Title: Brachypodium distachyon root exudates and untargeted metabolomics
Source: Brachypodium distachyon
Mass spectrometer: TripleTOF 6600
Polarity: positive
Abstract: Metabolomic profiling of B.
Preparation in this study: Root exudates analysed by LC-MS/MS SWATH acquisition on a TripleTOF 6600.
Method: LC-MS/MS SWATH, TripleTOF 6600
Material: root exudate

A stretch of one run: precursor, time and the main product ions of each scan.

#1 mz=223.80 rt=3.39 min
79.0201:4 87.9833:9 100.9897:8 101.9962:3 103.0058:100 104.0062:14 105.0027:16 146.9952:62 147.9956:10 148.9913:11 220.0387:4

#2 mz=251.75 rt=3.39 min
70.0644:4 90.9743:3 100.0751:17 101.9481:19 108.0286:4 114.0912:9 118.9980:6 130.9490:4 133.0169:3 152.0345:5 159.9895:4 174.0046:37 175.0074:5 175.9996:7 177.0056:5 179.9621:18 188.0216:4 189.9801:6 196.0623:100 197.0649:5 198.0559:3 218.0317:94 219.0316:16 220.0282:17 234.0066:44 235.0088:3

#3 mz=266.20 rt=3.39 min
71.9522:3 96.9195:2 101.0019:2 101.9492:100 105.9412:2 107.9653:17 117.0202:11 118.9465:3 119.0168:3 164.9385:4 165.9586:2 179.9623:55 180.9807:9 181.9570:3 196.0608:3 218.0434:7 240.0266:5

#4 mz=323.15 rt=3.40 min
74.9303:5 84.9593:6 101.0017:4 101.9493:14 112.8942:5 114.8904:2 148.9610:6 152.9432:40 154.9402:15 162.9726:25 163.9843:28 164.9859:5 165.9814:5 179.9625:49 181.9576:2 182.9601:6 196.0610:5 218.0329:37 219.0329:7 220.0280:6 230.9551:5 232.9532:2 234.0116:41 236.0108:3 240.0260:100 241.0274:6 241.9983:13 255.9990:42 257.0053:2 257.9875:8 260.9737:4 271.9736:11 296.0443:13 297.0460:2 298.0424:3 309.2010:6

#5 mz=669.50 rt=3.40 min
218.0429:67 219.0429:5 220.0375:4 234.0180:100 235.0195:7 236.0151:11 240.0256:47 241.0282:3 255.9999:79 257.0008:5 257.9976:9 271.9733:52 272.9765:4 273.9717:9 296.0445:7 312.0224:3 365.1008:6 413.0887:22 414.0897:4 415.0833:4 429.0648:9 435.0749:11 451.0478:14 457.0612:12 467.0190:8 473.0345:28 474.0371:4 475.0314:5 489.0086:27 490.0102:3 491.0053:6 504.9827:9 508.9959:4 530.9920:4 546.9650:4 646.1000:3

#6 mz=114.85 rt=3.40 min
50.9713:5 55.0543:29 56.0493:24 57.0574:7 58.0646:56 58.9880:16 59.0701:5 60.0810:49 61.0116:17 62.9894:82 63.9979:16 66.0021:4 66.9669:5 70.0644:14 72.0796:15 73.9747:36 74.9820:42 78.0116:10 79.0200:12 81.0427:4 81.9897:100 82.9916:31 84.9580:28 85.9659:20 86.9734:9 87.9777:5 90.0050:18 95.0599:5 96.0682:5 100.9915:4 101.9965:39 102.9669:26 103.9936:5 104.1076:25 104.9641:4 113.1083:4

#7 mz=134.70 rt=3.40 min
50.9720:30 56.0480:3 56.9641:4 58.0648:3 58.9878:100 59.9861:4 61.0106:6 62.9895:62 63.9958:4 64.9852:4 65.0135:7 67.0282:4 70.0646:7 73.9731:8 74.9785:24 75.9794:6 78.0132:7 79.0195:4 81.9890:17 82.9913:51 83.9912:4 84.9567:6 85.9603:6 86.9564:5 87.9747:3 90.0044:5 91.0028:5 92.0004:3 92.0227:10 101.9950:9 102.9707:6 102.9964:4 103.9941:7 104.9641:3 119.0338:63 120.0381:3

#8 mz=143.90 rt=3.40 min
53.0399:13 54.0323:11 55.0544:24 56.0493:33 58.0649:18 58.9873:25 58.9948:10 61.0100:16 67.0486:13 68.0477:11 68.9815:23 70.0644:28 72.0793:11 79.0191:14 82.0644:9 84.0424:18 87.9841:46 88.0753:10 91.0563:10 95.0587:11 96.0801:11 100.9895:16 103.0042:100 103.9365:9 104.0021:14 108.0766:9 109.0825:10 111.0916:23 113.1066:10 125.1113:13 126.1277:9 130.9521:18 131.9661:15 141.1407:18 142.0717:9 142.1111:11

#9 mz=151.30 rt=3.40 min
56.0508:46 57.0560:20 57.9876:28 58.0623:23 58.9959:18 61.0094:43 62.0169:24 68.0530:18 70.0634:18 70.9786:22 74.9280:33 79.0206:18 84.0409:21 84.9577:28 85.0745:20 85.9608:16 88.0771:17 88.9820:17 89.9788:55 101.9894:19 102.9668:78 103.9403:42 104.0050:42 105.0023:74 105.9377:21 107.0679:19 108.0274:43 109.0753:16 110.0333:50 123.0875:28 125.1026:20 130.9515:94 131.9528:27 135.0270:100 135.0872:19 144.9654:27

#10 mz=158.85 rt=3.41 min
55.0544:5 55.9560:4 56.0493:19 56.9650:20 58.0655:6 58.9960:3 61.0090:14 62.0172:6 62.9882:4 63.9972:41 70.0648:20 72.0788:6 79.0204:77 80.9467:17 81.0177:4 82.0643:6 82.9434:7 83.0598:3 84.0801:4 84.9582:26 88.0745:4 95.0571:4 96.0783:3 100.0747:100 101.0826:3 110.0775:4 115.0341:3 119.9156:33 120.9254:9 124.0045:4 125.1091:3 126.0280:3 146.9384:4 155.1143:5 156.0730:4 156.1545:3

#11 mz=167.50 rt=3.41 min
55.0548:7 56.0480:12 58.0637:8 58.9954:7 61.0114:7 62.9902:12 69.0705:7 70.0650:12 72.0799:10 79.0552:6 81.0541:6 81.9885:7 82.9921:7 84.0804:6 84.9590:100 85.9701:9 88.0729:10 90.0058:14 97.0769:13 98.0943:9 100.0747:38 102.9652:7 103.0056:10 106.0645:6 107.0777:11 108.0784:9 109.0765:8 110.0931:7 112.0734:6 116.9668:6 120.0803:6 120.9221:9 123.0914:13 138.9859:45 139.9854:6 148.9603:17

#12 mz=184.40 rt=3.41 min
56.0493:6 61.0106:3 70.0642:5 78.9668:2 79.0205:11 84.9581:8 88.0759:3 100.0740:7 100.9897:3 100.9969:6 101.9471:2 101.9982:6 102.9677:11 102.9991:6 103.9386:3 104.9468:2 107.9679:3 108.0283:9 117.0200:3 119.0015:15 130.9503:15 144.9680:3 145.9731:3 159.9875:2 170.1153:15 174.0052:100 175.0071:10 176.0039:3 179.0047:6 181.9542:5

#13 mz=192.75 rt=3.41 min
56.0493:18 56.9652:8 57.0561:3 70.0639:22 71.0719:3 72.0804:4 79.0210:10 84.0795:3 86.0595:7 87.0666:4 88.0748:2 100.0746:100 101.0761:4 102.9683:3 103.9353:3 104.9657:3 108.0088:5 108.0253:2 110.0243:3 114.0911:27 118.9468:3 119.9171:14 120.9234:4 130.9505:4 132.9478:4 134.9761:3 146.9393:5 148.9565:3 152.0351:11 170.1149:32 174.0048:20 175.0075:17 176.0031:20 188.1268:19 189.9831:44 190.9869:3

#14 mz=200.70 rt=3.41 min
56.0488:8 57.0546:9 58.0639:9 61.0124:8 62.0597:10 70.0645:27 72.0795:21 84.0776:12 85.0633:6 100.0749:100 100.9914:12 101.0778:36 101.9962:7 102.0899:49 102.9396:9 102.9869:7 103.0937:8 103.9215:13 112.8938:12 114.0906:13 114.8933:10 115.0936:8 117.0209:11 118.9462:23 120.9534:7 123.1131:6 123.9386:7 124.0762:6 146.1113:8 163.9822:6 174.0032:6 179.0040:12 189.9811:14 193.9753:19 197.0673:61 198.0593:33

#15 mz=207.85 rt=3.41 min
55.0544:29 56.0479:26 57.0629:17 58.0642:19 70.0624:39 84.0426:14 96.0777:13 98.0918:13 100.0731:85 100.9308:21 103.9409:22 108.0123:13 108.0783:22 112.1138:10 114.0910:22 119.9224:12 121.0778:14 123.0847:21 126.0980:19 130.9554:37 134.0226:34 136.0607:15 146.0061:23 149.1054:13 151.1201:20 152.0373:24 158.9672:18 172.9917:11 174.0057:98 175.0050:27 175.9940:29 176.0033:24 188.0214:21 189.9815:31 193.9548:21 196.0629:100

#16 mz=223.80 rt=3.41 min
79.0202:5 87.9813:8 100.9895:7 101.9932:2 103.0059:100 104.0063:16 105.0021:14 146.9945:58 147.9962:10 148.9914:11 220.0363:3

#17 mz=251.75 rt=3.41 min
70.0649:4 90.9739:3 100.0751:18 100.9998:2 101.9490:23 108.0301:3 114.0913:9 118.9979:3 130.9511:7 133.0137:3 152.0368:8 159.9894:5 174.0047:35 175.0052:7 175.9987:7 177.0041:5 179.9610:18 188.0201:3 189.9807:6 196.0619:100 197.0625:7 198.0573:3 203.9932:2 218.0293:91 219.0318:20 220.0271:15 234.0081:53 235.0094:3 236.0062:2

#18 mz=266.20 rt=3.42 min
96.9191:2 100.0765:2 101.0007:2 101.9490:100 101.9968:7 103.0014:2 103.9222:3 105.9403:2 107.9655:19 117.0202:34 118.0200:6 118.9457:18 119.0183:4 164.9389:3 165.9581:9 179.9612:57 180.9810:31 181.9556:5 181.9813:3 182.9778:6 196.0614:6 196.9624:8 218.0441:7 240.0220:5

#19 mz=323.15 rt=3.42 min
74.9301:4 84.9591:6 101.0012:4 101.9483:13 112.8947:4 114.8910:2 148.9607:5 152.9430:35 154.9401:14 162.9717:22 163.9842:25 164.9828:4 165.9818:5 179.9612:41 182.9609:5 196.0604:6 218.0328:37 219.0322:6 220.0286:7 230.9548:4 234.0107:39 235.0104:3 236.0118:3 240.0252:100 241.0281:6 241.9971:7 242.0160:4 255.9992:38 257.0006:2 257.9824:6 260.9703:3 271.9716:11 296.0437:10 298.0376:2 309.1972:7

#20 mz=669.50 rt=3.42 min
218.0424:67 219.0424:5 220.0369:4 234.0170:100 235.0194:7 236.0145:10 240.0251:45 241.0275:3 255.9992:78 257.0001:5 257.9966:9 271.9727:51 272.9756:4 273.9703:9 296.0439:7 365.1003:6 413.0868:21 414.0878:4 415.0830:4 429.0626:8 435.0731:10 451.0464:14 457.0600:11 467.0193:8 473.0333:28 474.0355:4 475.0305:5 489.0074:27 490.0087:4 491.0034:6 504.9808:9 508.9963:4 524.9722:3 530.9915:4 546.9656:4 646.0992:3

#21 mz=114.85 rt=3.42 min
55.0543:15 56.0488:4 56.9648:3 58.0646:25 58.9869:18 59.0712:3 60.0809:49 61.0107:10 62.9903:71 63.9966:4 65.0004:3 66.9661:5 70.0644:7 72.0805:9 73.9736:22 74.9824:47 75.9812:3 78.0115:5 79.0214:7 81.9898:100 82.9918:21 83.0610:3 84.9578:21 85.9647:8 86.9738:5 88.9845:5 90.0054:14 100.0752:4 100.9898:6 101.9968:21 102.9679:26 103.0020:3 103.9929:8 104.1075:26 104.9641:3 105.1084:2

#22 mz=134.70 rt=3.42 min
50.9722:24 56.9651:4 58.9878:100 59.9856:3 61.0093:7 62.9893:51 63.9943:3 64.9854:3 65.0118:5 67.0284:3 70.0644:3 72.9913:2 73.9739:3 74.9723:5 74.9788:11 75.9793:9 78.0122:3 81.9894:14 82.9910:44 83.9913:3 84.9588:8 85.9605:3 86.9570:4 86.9749:3 90.0057:4 91.0038:2 92.0238:12 94.0408:5 101.9982:6 102.9665:6 102.9961:6 103.9698:4 103.9956:4 104.9635:3 119.0333:64 120.0367:3

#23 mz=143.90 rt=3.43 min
50.9710:6 55.0544:14 56.0491:23 58.0647:11 58.9866:25 61.0098:5 62.9880:7 63.9933:5 67.0520:6 68.9821:13 69.0681:8 71.0673:4 79.0227:54 82.0644:6 83.0587:5 83.0828:4 84.0000:4 84.0434:12 84.0797:11 87.9823:46 95.0620:4 96.0759:4 97.0690:8 99.0942:4 100.9877:26 101.9963:17 103.0050:100 104.0048:6 109.0736:6 111.0921:6 113.1085:4 117.0510:4 123.0869:5 140.1334:6 141.1338:5 142.1201:5

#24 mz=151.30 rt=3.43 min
53.0138:9 55.0282:13 56.0476:38 57.0566:15 61.0084:11 70.0639:16 72.0787:10 74.9301:25 79.0190:27 81.0150:13 82.0647:11 84.0430:9 84.9576:17 85.9621:10 89.9763:16 96.0814:14 100.9874:18 101.9916:20 102.9689:61 102.9868:11 103.9396:39 103.9689:11 103.9895:10 104.0040:26 104.9451:16 105.0019:28 108.0285:39 110.0312:35 118.9951:10 130.9485:52 131.9513:11 132.9467:15 132.9570:9 135.0272:100 144.9605:12 145.9661:15

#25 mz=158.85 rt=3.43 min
55.0536:3 55.9559:4 56.0493:19 56.9638:13 58.0678:3 61.0100:9 62.0187:2 62.9913:3 63.9965:51 70.0648:17 72.0798:7 76.9293:3 79.0207:88 80.0219:2 80.9464:14 81.0168:3 82.9431:6 83.0614:4 84.9582:27 86.0619:3 100.0744:100 101.0769:5 108.0787:2 110.0807:3 116.9663:3 118.9449:3 119.9169:27 120.9255:8 124.0037:3 133.9322:2 146.9422:7 148.9559:3 155.1158:5 155.1550:4

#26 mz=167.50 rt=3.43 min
55.0528:4 56.0489:10 56.9636:6 58.9930:4 62.9878:6 70.0645:13 71.9954:5 79.0217:6 80.9501:4 81.9880:5 82.9883:5 84.9587:100 85.0295:4 85.9715:13 86.0583:6 86.9750:4 87.9696:4 88.0750:8 90.0041:24 94.0628:3 100.0742:27 102.9749:4 103.0054:10 109.0735:4 111.0848:4 116.9662:4 119.0028:3 119.9171:5 120.0708:4 122.0725:4 123.0908:4 138.1020:4 138.9855:11 148.9627:11 151.1200:3 165.1363:4

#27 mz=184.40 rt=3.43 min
56.0487:7 61.0108:2 70.0633:5 79.0196:8 84.9576:8 100.0742:8 100.9890:4 100.9996:6 101.9485:4 101.9975:5 102.9691:10 102.9978:5 103.9397:6 103.9702:2 104.9458:4 107.9649:3 108.0274:8 117.0207:2 118.9992:15 130.9505:24 144.9623:3 145.9739:3 170.1160:8 174.0048:100 175.0051:9 176.0030:5 179.0009:5 181.9525:7

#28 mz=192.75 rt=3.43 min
56.0487:15 56.9637:10 57.0564:4 70.0646:20 72.0798:5 79.0203:12 84.0800:4 86.0593:5 87.0641:3 100.0745:100 100.9894:5 101.0796:5 102.9660:3 104.9667:4 108.0086:4 108.0270:3 109.0304:3 114.0901:26 118.9453:4 118.9998:3 119.9174:19 119.9987:3 120.9244:7 120.9983:3 130.9499:3 131.9517:3 132.9476:4 134.9747:3 146.9375:8 152.0364:9 170.1149:18 174.0046:22 175.0070:19 176.0012:24 188.1232:13 189.9827:55

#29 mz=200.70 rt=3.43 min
56.0480:7 58.0645:5 62.0590:7 70.0644:15 72.0785:16 79.0213:5 81.0683:6 84.0785:10 85.0646:7 87.0655:6 96.9252:7 100.0733:100 100.9876:14 101.0779:22 101.9933:10 102.0882:41 102.9855:6 103.9228:11 112.8931:9 114.0916:9 114.8935:7 115.0947:7 117.0180:7 118.0185:5 118.9438:19 119.9207:8 120.9510:8 123.9376:5 130.9480:6 146.9417:6 174.0060:6 176.0035:5 180.9993:8 193.9783:12 197.0631:40 198.0612:34

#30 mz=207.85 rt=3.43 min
55.0534:9 56.0488:30 70.0633:16 72.0805:8 79.0576:10 86.0980:12 88.0755:8 100.0740:51 101.0018:13 108.0122:9 108.0263:18 110.0975:11 111.0839:9 114.0903:28 124.0360:13 127.0023:19 130.9514:33 130.9601:8 130.9653:12 134.0348:14 136.0592:12 143.9954:8 145.9715:8 152.0357:24 159.9879:30 161.9878:9 164.1103:9 174.0036:100 175.0036:30 175.9969:24 188.0172:17 189.9829:27 193.9504:20 196.0589:82 197.0735:12 204.0957:17

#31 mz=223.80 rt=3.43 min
79.0205:5 87.9822:8 100.9896:8 101.9951:3 103.0053:100 104.0062:15 105.0025:15 146.9943:56 147.9950:8 148.9918:9 220.0386:4

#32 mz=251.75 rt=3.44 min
70.0643:5 90.9749:2 100.0737:23 100.9892:3 101.9492:25 108.0265:4 114.0904:11 118.9996:6 130.9495:5 133.0148:4 152.0337:5 159.9875:5 167.9798:2 174.0040:46 175.0034:7 176.0033:6 177.0034:6 179.0030:2 179.9604:19 188.0174:4 189.9807:8 196.0610:100 197.0639:6 198.0566:4 218.0297:94 219.0324:19 220.0280:19 221.0324:2 234.0063:45 235.0083:3 236.0037:3

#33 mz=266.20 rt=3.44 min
71.9509:3 100.9942:3 101.9488:100 105.9428:2 107.9652:12 117.0201:7 118.9449:3 118.9996:4 164.9380:2 165.9566:2 173.0086:5 179.9608:50 180.9790:9 181.9553:3 196.0608:5 218.0419:7 240.0242:3

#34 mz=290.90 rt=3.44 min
114.0901:2 136.9656:10 138.9622:5 146.9937:3 174.0048:2 196.0611:5 214.9780:4 218.0407:100 219.0378:10 220.0318:9 234.0140:3 240.0236:10

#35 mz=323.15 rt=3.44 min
74.9302:6 84.9587:6 101.0020:5 101.9489:20 112.8941:4 148.9604:8 152.9431:46 154.9391:18 156.9366:2 162.9713:23 163.9838:33 164.9839:6 165.9812:6 179.9617:60 181.9586:3 182.9599:6 196.0611:6 218.0319:51 219.0316:10 220.0288:8 230.9552:5 234.0109:47 235.0147:3 236.0120:3 240.0247:100 241.0274:7 241.9978:11 242.0181:3 255.9987:40 257.9865:9 260.9723:2 271.9731:10 296.0437:19 297.0449:3 298.0417:4 309.2003:7

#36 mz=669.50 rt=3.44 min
218.0421:71 219.0415:6 220.0365:4 234.0173:100 235.0180:7 236.0141:10 240.0246:41 255.9989:73 257.0002:5 257.9960:8 271.9723:48 272.9754:3 273.9700:9 296.0433:7 312.0209:3 365.1003:6 413.0867:24 414.0874:5 415.0826:4 429.0629:9 435.0734:10 451.0456:14 457.0590:11 467.0179:7 473.0320:27 474.0361:4 475.0301:5 489.0064:25 490.0082:3 491.0041:6 504.9798:9 508.9956:4 524.9698:3 530.9900:4 546.9630:3 646.0980:4

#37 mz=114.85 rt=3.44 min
50.9716:3 55.0543:10 56.0487:6 58.0645:40 58.9879:12 59.0721:3 60.0808:30 61.0097:6 62.9902:83 64.9849:3 65.0011:5 66.9656:6 70.0649:7 72.0792:8 73.9738:45 74.9813:47 75.9808:3 78.0125:10 81.9900:100 82.9918:16 84.9589:35 85.9644:11 86.9535:4 86.9731:8 87.9755:3 88.9845:3 90.0063:10 100.0771:3 100.9919:6 101.9978:27 102.9684:27 102.9955:3 103.9723:4 103.9922:4 104.1062:18 104.9669:4

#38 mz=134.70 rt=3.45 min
50.9719:33 56.9635:6 58.9878:100 61.0098:4 62.9897:66 63.9930:4 64.9848:4 65.0128:6 67.0292:4 73.9733:11 74.9774:35 75.9797:12 78.0132:6 81.9892:18 82.9899:47 83.9896:3 84.9585:7 85.9591:9 86.9557:4 86.9704:4 87.9642:2 88.9708:3 90.0045:6 91.0038:6 92.0229:15 100.9907:2 101.9963:8 102.9686:10 102.9981:5 103.9717:4 103.9963:7 104.9653:6 119.0339:57 119.9154:4 120.0354:3 121.9397:3

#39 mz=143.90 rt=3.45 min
50.9703:3 55.0569:4 56.0507:8 57.0570:4 58.9863:20 60.9460:3 62.9884:3 63.9957:3 68.9819:13 79.0198:14 84.0437:10 84.0828:7 84.9582:3 87.9822:28 88.9833:3 89.9788:2 96.0785:3 100.0735:4 100.9872:14 102.0005:12 102.9683:2 103.0040:100 104.0088:9 104.9984:3 108.0266:4 130.9502:6 131.9690:3

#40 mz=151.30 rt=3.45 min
56.0490:40 57.0581:9 68.9816:7 70.0651:14 71.0724:8 74.9298:58 79.0196:15 82.0131:16 84.0436:23 84.9571:43 85.9629:19 88.9824:17 89.9773:20 100.9893:21 101.9909:7 102.9680:31 103.0013:8 103.9402:35 103.9686:8 104.0052:50 104.9447:18 105.0026:45 105.9390:12 108.0261:60 109.0431:13 110.0321:38 119.0010:13 130.9492:72 131.9521:12 132.9492:20 132.9701:16 135.0265:100 136.0355:10 144.9643:19 145.9722:13 146.9748:7
